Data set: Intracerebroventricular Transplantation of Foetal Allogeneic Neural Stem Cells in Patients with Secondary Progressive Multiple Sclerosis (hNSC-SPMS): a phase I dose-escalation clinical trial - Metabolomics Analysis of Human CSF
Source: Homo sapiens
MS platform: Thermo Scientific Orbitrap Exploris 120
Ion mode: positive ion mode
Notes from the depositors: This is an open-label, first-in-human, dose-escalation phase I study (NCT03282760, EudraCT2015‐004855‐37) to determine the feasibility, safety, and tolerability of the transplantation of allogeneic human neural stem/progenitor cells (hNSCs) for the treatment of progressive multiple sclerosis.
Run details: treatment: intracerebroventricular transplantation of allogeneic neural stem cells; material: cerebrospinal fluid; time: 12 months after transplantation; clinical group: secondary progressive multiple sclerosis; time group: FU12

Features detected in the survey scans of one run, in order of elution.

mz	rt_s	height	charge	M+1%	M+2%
828.2435	221	6.8e4	-	-	-
766.1639	222	3.3e5	-	-	-
281.0513	222	1.9e5	-	-	-
505.1051	222	1.4e5	-	-	-
190.0714	222	1.2e5	-	-	-
82.0482	222	9.7e4	-	-	-
849.1757	222	5.4e5	1	80	-
917.1645	222	4.3e5	-	-	-
322.0777	222	3.0e5	-	-	-
359.0285	222	2.0e5	-	-	-
299.0794	222	1.2e5	-	-	-
747.1923	222	1.0e5	-	-	-
301.0586	222	1.0e5	-	-	-
447.0997	222	8.8e4	-	-	-
229.1411	222	6.3e4	-	-	-
803.2484	222	7.1e5	-	-	-
87.0918	222	6.6e5	-	-	-
248.0590	222	3.7e5	-	-	-
919.1587	222	3.1e5	1	60	-
805.2443	222	2.1e5	1	25	-
308.0256	222	2.1e5	-	-	-
790.2467	222	1.0e5	1	75	-
67.0416	222	1.0e5	-	-	-
171.1491	222	8.2e4	-	-	-
341.0181	222	6.6e4	-	-	-
535.1704	223	3.7e5	-	-	-
429.0890	223	3.4e5	1	36	25
767.1615	223	2.3e5	1	65	37
356.0690	223	2.3e5	-	-	-
149.0449	223	1.2e5	-	-	-
373.0807	223	8.9e4	-	-	-
415.0367	223	8.5e4	-	-	-
300.0611	223	8.1e4	-	-	-
249.0584	223	7.2e4	-	-	-
503.1078	223	7.5e5	1	28	-
299.0618	223	5.2e5	-	-	-
725.1633	223	4.7e5	1	75	43
163.0978	223	4.3e5	-	-	-
447.1166	223	3.3e5	1	45	-
593.1576	223	2.9e5	1	24	30
851.1719	223	2.6e5	1	62	-
298.0818	223	2.2e5	-	-	-
167.0554	223	1.9e5	-	-	-
871.1581	223	1.7e5	-	-	-
179.0927	223	1.7e5	-	-	-
464.1311	223	1.5e5	-	-	-
391.1088	223	1.4e5	-	-	-
359.3157	223	1.3e5	-	-	-
390.1117	223	1.2e5	-	-	-
161.0822	223	1.0e5	-	-	-
188.0922	223	5.5e4	-	-	-
804.2454	223	4.0e5	-	-	-
918.1657	223	3.4e5	-	-	-
765.1583	223	1.8e5	-	-	-
224.0632	223	1.3e5	-	-	-
752.1429	223	1.1e5	-	-	-
224.0668	223	6.8e4	-	-	-
101.0711	224	2.8e5	-	-	-
82.0526	224	1.7e5	-	-	-
167.0927	224	1.4e5	-	-	-
166.0975	224	9.0e4	-	-	-
669.1563	224	7.7e5	1	67	42
121.9663	224	3.4e5	-	-	-
779.1350	224	1.3e5	-	-	-
597.1170	224	1.2e5	-	-	-
745.1532	224	1.1e5	-	-	-
727.1440	224	7.5e4	-	-	-
799.1186	224	7.3e4	-	-	-
100.1123	224	6.9e4	-	-	-
305.1571	224	5.4e4	-	-	-
780.1931	224	7.4e5	-	-	-
69.0446	224	1.7e5	-	-	-
170.0964	224	1.1e5	-	-	-
101.1075	224	1.0e5	-	-	-
746.1538	224	1.0e5	-	-	-
732.2238	224	9.2e4	-	-	-
733.2254	224	7.7e4	-	-	-
103.9555	225	2.5e5	-	-	-
808.2245	225	1.1e5	1	67	-
827.2429	225	4.6e4	-	-	-
80.0495	225	6.5e5	1	6	-
845.1112	225	5.8e4	-	-	-
69.0447	225	3.1e5	-	-	-
174.1277	225	1.9e5	-	-	-
158.0964	225	1.1e5	-	-	-
217.1046	225	1.1e5	-	-	-
836.1989	225	5.5e4	-	-	-
590.2671	226	2.2e5	1	45	20
270.9777	226	1.7e5	-	-	-
261.1309	226	1.2e5	-	-	-
110.5218	226	1.0e5	-	-	-
243.9418	226	9.7e4	-	-	-
515.8916	226	5.4e4	-	-	-
388.8512	226	3.9e4	-	-	-
411.0939	226	1.8e5	1	28	-
825.8396	226	1.4e5	-	-	-
105.0425	226	9.8e4	-	-	-
319.2244	226	9.5e4	-	-	-
293.2087	226	8.7e4	-	-	-
127.0867	226	8.6e4	-	-	-
757.8512	226	8.0e4	-	-	-
474.9403	226	7.9e4	-	-	-
365.1936	226	6.5e4	-	-	-
493.2022	226	5.8e4	-	-	-
854.8268	226	5.7e4	-	-	-
406.9527	226	5.6e4	-	-	-
335.2193	226	4.3e4	-	-	-
818.2555	226	4.2e4	-	-	-
778.8462	226	4.0e4	-	-	-
472.9022	227	7.4e5	-	-	-
707.1696	227	6.6e5	1	57	40
216.9227	227	6.4e5	-	-	-
420.8851	227	5.3e5	-	-	-
83.0605	227	4.7e5	-	-	-
488.8726	227	4.1e5	-	-	-
744.8524	227	3.7e5	-	-	-
676.8646	227	3.2e5	-	-	-
352.8976	227	2.9e5	-	-	-
101.0711	227	2.5e5	-	-	-
624.8478	227	2.5e5	-	-	-
692.8350	227	2.4e5	-	-	-
218.9198	227	2.4e5	-	-	-
880.8268	227	2.0e5	-	-	-
948.8141	227	2.0e5	-	-	-
760.8229	227	1.9e5	-	-	-
927.8202	227	1.7e5	-	-	-
610.1848	227	1.5e5	1	47	-
422.8821	227	1.4e5	-	-	-
795.2036	227	1.4e5	1	60	-
354.8947	227	1.1e5	-	-	-
367.2456	227	1.0e5	-	-	-
723.8575	227	1.0e5	-	-	-
855.2072	227	9.6e4	1	58	64
383.2041	227	9.6e4	-	-	-
598.8485	227	8.6e4	-	-	-
284.9102	227	8.5e4	-	-	-
771.3529	227	8.5e4	-	-	-
841.1545	227	8.2e4	1	73	-
833.8259	227	7.7e4	-	-	-
877.5740	227	6.9e4	-	-	-
850.5553	227	6.5e4	-	-	-
846.8327	227	6.0e4	-	-	-
762.8207	227	5.3e4	-	-	-
872.8323	227	3.3e5	-	-	-
556.8603	227	3.2e5	-	-	-
804.8448	227	3.2e5	-	-	-
693.1173	227	3.1e5	1	64	43
974.8139	227	2.6e5	-	-	-
940.8201	227	2.0e5	-	-	-
135.0030	227	1.9e5	-	-	-
736.8574	227	1.8e5	-	-	-
893.8267	227	1.7e5	-	-	-
791.8458	227	1.6e5	-	-	-
931.2028	227	1.5e5	1	79	84
859.8331	227	1.4e5	-	-	-
828.8108	227	1.3e5	-	-	-
490.8694	227	1.2e5	-	-	-
558.8566	227	1.2e5	-	-	-
896.7977	227	1.1e5	-	-	-
873.3345	227	8.6e4	-	-	-
626.8446	227	8.6e4	-	-	-
668.8703	227	8.1e4	-	-	-
694.8316	227	8.0e4	-	-	-
935.8063	227	7.1e4	-	-	-
80.9479	227	7.0e4	-	-	-
840.8438	227	7.0e4	-	-	-
645.1869	227	6.9e4	-	-	-
914.8209	227	6.5e4	-	-	-
616.1408	227	4.4e4	-	-	-
521.1185	227	6.4e5	1	33	-
808.5833	227	6.1e5	1	52	18
782.5676	227	3.4e5	1	48	-
834.5991	227	1.7e5	-	-	-
84.0809	227	1.2e5	-	-	-
812.8396	227	1.2e5	-	-	-
907.3272	227	1.2e5	2	96	-
535.1707	227	1.2e5	-	-	-
689.1611	227	9.3e4	-	-	-
353.2664	227	9.2e4	-	-	-
114.0664	227	8.8e4	-	-	-
839.3400	227	8.3e4	-	-	-
668.1784	227	7.7e4	-	-	-
193.0948	227	6.2e4	-	-	-
834.6554	227	5.3e4	-	-	-
537.1661	227	5.1e4	-	-	-
649.1247	227	6.9e5	1	49	41
559.0745	227	6.4e5	1	41	-
105.9537	227	5.1e5	-	-	-
88.1122	227	3.4e5	-	-	-
145.9794	227	3.2e5	-	-	-
130.1591	227	3.2e5	-	-	-
216.0193	227	3.2e5	-	-	-
413.8851	227	2.1e5	-	-	-
413.2665	227	2.1e5	-	-	-
242.9255	227	1.4e5	-	-	-
118.1228	227	1.4e5	-	-	-
249.9152	227	1.4e5	-	-	-
289.1772	227	1.2e5	-	-	-
480.1575	227	1.2e5	-	-	-
369.3517	227	7.2e4	-	-	-
209.9460	228	6.9e5	-	-	-
230.1401	228	5.3e5	-	-	-
450.8246	228	4.4e5	-	-	-
168.9195	228	3.5e5	-	-	-
213.1418	228	2.7e5	-	-	-
165.1135	228	2.2e5	-	-	-
575.1059	228	2.1e5	-	-	-
354.9321	228	3.1e5	-	-	-
331.9142	228	2.8e5	-	-	-
83.0376	228	2.7e5	-	-	-
187.9983	228	2.4e5	-	-	-
224.9885	228	2.3e5	-	-	-
131.0336	228	2.3e5	-	-	-
133.0312	228	1.5e5	-	-	-
142.9591	228	7.3e5	-	-	-
226.0121	228	7.2e5	-	-	-
95.0441	228	7.0e5	-	-	-
326.9203	228	6.6e5	-	-	-
158.9723	228	6.1e5	-	-	-
133.5301	228	5.9e5	-	-	-
123.0405	228	5.2e5	-	-	-
145.9544	228	5.1e5	-	-	-
332.9111	228	5.1e5	-	-	-
119.0292	228	5.0e5	-	-	-
291.8847	228	4.6e5	-	-	-
118.0294	228	4.5e5	-	-	-
78.9991	228	4.4e5	-	-	-
157.9885	228	4.2e5	-	-	-
307.8997	228	4.0e5	-	-	-
407.0664	228	3.9e5	-	-	-
113.5185	228	3.9e5	-	-	-
92.5036	228	3.9e5	-	-	-
101.0101	228	3.9e5	-	-	-
248.1476	228	3.8e5	-	-	-
203.0218	228	3.8e5	-	-	-
204.0202	228	3.4e5	-	-	-
246.8625	228	3.3e5	-	-	-
408.0663	228	3.3e5	-	-	-
101.0115	228	3.2e5	-	-	-
493.7295	228	3.1e5	2	67	-
421.2910	228	3.0e5	-	-	-
359.8188	228	3.0e5	-	-	-
304.9027	228	2.9e5	-	-	-
812.6173	228	2.7e5	1	64	-
228.0077	228	2.6e5	-	-	-
113.5280	228	2.5e5	-	-	-
114.5585	228	2.4e5	-	-	-
208.0152	228	2.3e5	-	-	-
312.9430	228	2.3e5	-	-	-
303.9043	228	1.9e5	-	-	-
163.4910	228	1.9e5	-	-	-
506.7369	228	1.7e5	-	-	-
189.4892	228	1.4e5	-	-	-
167.9864	228	7.5e5	-	-	-
200.9957	228	7.1e5	-	-	-
161.9696	228	7.0e5	-	-	-
117.9596	228	6.9e5	-	-	-
130.0350	228	6.7e5	-	-	-
158.9861	228	6.3e5	-	-	-
420.2899	228	6.2e5	-	-	-
333.0474	228	6.1e5	-	-	-
271.9165	228	6.1e5	-	-	-
183.9823	228	5.5e5	-	-	-
142.9912	228	5.3e5	-	-	-
184.4855	228	5.1e5	-	-	-
143.9809	228	4.9e5	-	-	-
185.9970	228	4.9e5	-	-	-
91.0060	228	4.6e5	-	-	-
760.5857	228	4.6e5	1	73	-
420.2658	228	4.4e5	-	-	-
120.5258	228	4.2e5	-	-	-
211.0106	228	3.9e5	-	-	-
108.5177	228	3.9e5	-	-	-
120.0256	228	3.8e5	-	-	-
155.9873	228	3.6e5	-	-	-
122.9640	228	3.3e5	-	-	-
177.9812	228	3.2e5	-	-	-
143.9969	228	3.0e5	-	-	-
254.6453	228	2.9e5	-	-	-
313.9289	228	2.7e5	-	-	-
483.2604	228	2.7e5	-	-	-
399.7642	228	2.6e5	-	-	-
161.9952	228	2.6e5	-	-	-
419.7662	228	2.5e5	-	-	-
335.9129	228	2.4e5	-	-	-
398.3407	228	2.2e5	-	-	-
425.7741	228	2.2e5	-	-	-
147.9705	228	2.1e5	-	-	-
484.2682	228	2.0e5	-	-	-
175.4801	228	1.7e5	-	-	-
106.5205	228	1.4e5	-	-	-
811.6693	228	1.1e5	-	-	-
346.9008	229	5.6e5	-	-	-
139.0410	229	4.9e5	-	-	-
154.4857	229	4.7e5	-	-	-
112.5167	229	4.4e5	-	-	-
175.4918	229	3.9e5	-	-	-
104.0094	229	3.7e5	-	-	-
186.0004	229	3.6e5	-	-	-
594.1585	229	3.6e5	-	-	-
317.8895	229	3.5e5	-	-	-
315.8905	229	3.4e5	-	-	-
427.2977	229	3.1e5	-	-	-
114.5158	229	2.8e5	-	-	-
400.7660	229	2.5e5	-	-	-
150.9657	229	2.4e5	-	-	-
70.0126	229	2.4e5	-	-	-
131.0218	229	2.2e5	-	-	-
234.6336	229	1.9e5	-	-	-
104.0306	229	1.7e5	-	-	-
406.3385	229	1.2e5	-	-	-
162.9844	229	6.8e5	-	-	-
104.0083	229	6.7e5	-	-	-
95.0030	229	6.7e5	-	-	-
123.9549	229	6.5e5	-	-	-
132.9551	229	5.4e5	-	-	-
116.5168	229	4.9e5	-	-	-
215.0082	229	4.3e5	-	-	-
81.9959	229	3.9e5	-	-	-
91.0013	229	3.8e5	-	-	-
164.9813	229	3.5e5	-	-	-
201.9909	229	3.2e5	-	-	-
95.0041	229	3.1e5	-	-	-
134.9540	229	2.8e5	-	-	-
217.0070	229	2.6e5	-	-	-
96.5149	229	2.5e5	-	-	-
105.0088	229	2.4e5	-	-	-
131.0234	229	2.3e5	-	-	-
101.0117	229	2.3e5	-	-	-
155.9745	229	2.2e5	-	-	-
429.0888	229	2.2e5	-	-	-
174.9990	229	2.0e5	-	-	-
196.9935	229	2.0e5	-	-	-
105.9632	229	2.0e5	-	-	-
84.0809	229	1.5e5	-	-	-
221.9940	229	1.4e5	-	-	-
397.3326	229	1.4e5	-	-	-
91.9997	229	1.3e5	-	-	-
296.0380	229	7.0e5	-	-	-
178.9906	229	6.3e5	-	-	-
196.0168	229	6.1e5	-	-	-
103.0110	229	5.6e5	-	-	-
169.9603	229	5.5e5	-	-	-
72.9906	229	4.8e5	-	-	-
91.0087	229	4.7e5	-	-	-
129.5358	229	4.0e5	-	-	-
259.0286	229	3.6e5	-	-	-
166.9801	229	2.7e5	-	-	-
73.9891	229	2.2e5	-	-	-
249.9572	229	2.2e5	-	-	-
407.3457	229	2.2e5	-	-	-
96.0036	229	2.1e5	-	-	-
160.9698	229	2.0e5	-	-	-
128.9509	229	1.8e5	-	-	-
222.0325	229	1.8e5	-	-	-
166.9906	229	1.7e5	-	-	-
412.7663	229	1.7e5	-	-	-
122.5249	230	5.4e5	-	-	-
420.7916	230	3.5e5	-	-	-
537.1501	230	3.0e5	-	-	-
77.0012	230	2.4e5	-	-	-
91.0277	230	2.2e5	-	-	-
249.5929	230	2.0e5	-	-	-
105.5201	230	7.3e5	-	-	-
125.5296	230	3.7e5	-	-	-
300.0552	230	3.0e5	2	50	-
67.9958	230	2.6e5	-	-	-
169.0059	230	2.2e5	-	-	-
788.6147	230	2.1e5	-	-	-
127.9794	230	2.0e5	-	-	-
127.9723	230	1.7e5	-	-	-
631.1930	230	1.4e5	-	-	-
149.9880	230	7.5e5	-	-	-
89.0108	230	3.8e5	-	-	-
96.9609	230	3.0e5	-	-	-
120.5258	230	2.5e5	-	-	-
119.5155	230	2.1e5	-	-	-
668.1777	230	1.7e5	-	-	-
193.5040	230	1.7e5	-	-	-
234.1320	230	7.4e5	-	-	-
131.0350	230	6.1e5	-	-	-
108.0231	230	5.2e5	-	-	-
520.1392	230	5.1e5	-	-	-
157.9738	230	5.0e5	-	-	-
302.9162	230	4.8e5	-	-	-
183.0215	230	4.5e5	-	-	-
249.9389	230	4.3e5	-	-	-
98.0161	230	4.0e5	-	-	-
172.9775	230	3.3e5	-	-	-
296.5381	230	2.9e5	-	-	-
107.5176	230	2.6e5	-	-	-
72.9371	230	2.5e5	-	-	-
164.9939	230	2.0e5	-	-	-
140.9513	230	1.9e5	-	-	-
282.2791	230	1.4e5	-	-	-
259.5286	230	1.3e5	-	-	-
130.9791	230	1.3e5	-	-	-
405.8244	230	1.2e5	-	-	-
227.9437	230	1.2e5	-	-	-
157.0059	230	1.0e5	-	-	-
